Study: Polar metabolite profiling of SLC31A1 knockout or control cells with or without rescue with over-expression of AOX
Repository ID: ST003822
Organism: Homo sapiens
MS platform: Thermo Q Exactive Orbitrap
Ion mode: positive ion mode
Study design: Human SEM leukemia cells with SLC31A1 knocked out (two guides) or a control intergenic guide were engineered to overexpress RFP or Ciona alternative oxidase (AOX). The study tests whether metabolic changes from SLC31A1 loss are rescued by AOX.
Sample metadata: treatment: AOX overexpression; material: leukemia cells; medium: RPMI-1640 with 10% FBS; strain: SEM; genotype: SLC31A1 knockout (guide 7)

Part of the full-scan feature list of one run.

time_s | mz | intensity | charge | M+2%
563 | 144.138 | 8.9e4 | - | -
563 | 196.060 | 8.8e4 | - | -
563 | 479.130 | 7.6e4 | - | -
563 | 192.024 | 7.5e4 | - | -
563 | 75.031 | 7.4e4 | - | -
563 | 85.052 | 7.0e4 | - | -
563 | 132.056 | 7.0e4 | - | -
563 | 544.151 | 7.0e4 | - | -
563 | 177.160 | 6.2e4 | - | -
563 | 572.143 | 5.7e4 | - | -
563 | 168.065 | 5.2e4 | - | -
563 | 152.070 | 4.7e4 | - | -
564 | 238.045 | 2.1e5 | - | -
564 | 130.089 | 2.0e5 | - | -
564 | 602.155 | 1.5e5 | - | -
564 | 227.103 | 1.1e5 | - | -
564 | 130.012 | 1.1e5 | - | -
564 | 528.156 | 1.1e5 | - | -
564 | 470.149 | 8.5e4 | - | -
564 | 590.157 | 8.2e4 | - | -
564 | 135.060 | 7.7e4 | - | -
564 | 313.143 | 7.4e4 | - | -
564 | 140.126 | 7.4e4 | - | -
564 | 416.138 | 6.5e4 | - | -
564 | 769.162 | 6.3e4 | - | -
564 | 155.081 | 5.9e4 | - | -
566 | 148.053 | 2.5e5 | - | -
566 | 475.047 | 2.5e5 | - | -
566 | 148.051 | 1.9e5 | - | -
566 | 102.128 | 1.8e5 | - | -
566 | 265.111 | 1.8e5 | - | -
566 | 401.069 | 1.4e5 | - | -
566 | 574.159 | 1.1e5 | - | -
566 | 189.087 | 8.0e4 | - | -
566 | 126.055 | 4.9e4 | - | -
567 | 146.165 | 1.5e5 | - | -
567 | 538.135 | 1.2e5 | - | -
567 | 530.171 | 8.6e4 | - | -
567 | 154.044 | 7.1e4 | - | -
567 | 194.085 | 5.8e4 | - | -
567 | 135.102 | 5.4e4 | - | -
569 | 399.128 | 1.9e5 | - | -
569 | 90.091 | 1.7e5 | - | -
569 | 531.136 | 1.2e5 | - | -
569 | 230.140 | 9.2e4 | - | -
569 | 526.140 | 8.6e4 | - | -
569 | 446.067 | 8.1e4 | - | -
569 | 284.032 | 7.8e4 | - | -
569 | 71.072 | 6.2e4 | - | -
570 | 516.152 | 1.8e5 | - | -
570 | 340.027 | 1.3e5 | - | -
570 | 264.054 | 1.1e5 | - | -
570 | 395.159 | 1.0e5 | - | -
572 | 427.104 | 2.9e5 | - | -
572 | 389.120 | 2.5e5 | - | -
572 | 263.054 | 2.2e5 | - | -
572 | 76.458 | 8.0e4 | - | -
572 | 163.075 | 6.4e4 | - | -
573 | 222.029 | 2.8e5 | - | -
573 | 71.073 | 1.8e5 | - | -
573 | 80.973 | 1.7e5 | - | -
573 | 462.092 | 6.8e4 | - | -
573 | 482.150 | 5.9e4 | - | -
575 | 242.126 | 2.7e5 | - | -
575 | 321.053 | 2.4e5 | - | -
575 | 263.050 | 1.7e5 | - | -
575 | 76.458 | 1.3e5 | - | -
575 | 871.192 | 1.2e5 | - | -
575 | 70.065 | 6.9e4 | - | -
576 | 463.088 | 2.3e5 | - | -
576 | 264.047 | 2.0e5 | - | -
576 | 101.060 | 1.4e5 | - | -
576 | 92.046 | 1.0e5 | - | -
576 | 713.115 | 8.9e4 | - | -
576 | 323.096 | 8.6e4 | - | -
578 | 321.044 | 2.3e5 | - | -
578 | 368.117 | 2.0e5 | - | -
578 | 412.107 | 1.0e5 | - | -
578 | 157.134 | 1.0e5 | - | -
578 | 298.096 | 8.4e4 | - | -
578 | 120.056 | 3.8e4 | - | -
579 | 306.074 | 2.0e5 | - | -
579 | 530.055 | 1.2e5 | - | -
579 | 376.025 | 1.1e5 | - | -
579 | 543.026 | 8.9e4 | - | -
579 | 138.091 | 7.2e4 | - | -
579 | 75.055 | 6.6e4 | - | -
581 | 122.096 | 1.4e5 | - | -
581 | 186.052 | 1.4e5 | - | -
581 | 178.123 | 1.4e5 | - | -
581 | 345.104 | 1.3e5 | - | -
581 | 336.139 | 1.2e5 | - | -
581 | 448.047 | 9.1e4 | - | -
581 | 435.093 | 6.8e4 | - | -
582 | 356.086 | 1.5e5 | - | -
582 | 327.070 | 8.2e4 | - | -
582 | 313.143 | 6.1e4 | - | -
583 | 378.067 | 2.3e5 | - | -
583 | 195.003 | 2.0e5 | - | -
583 | 250.998 | 1.1e5 | - | -
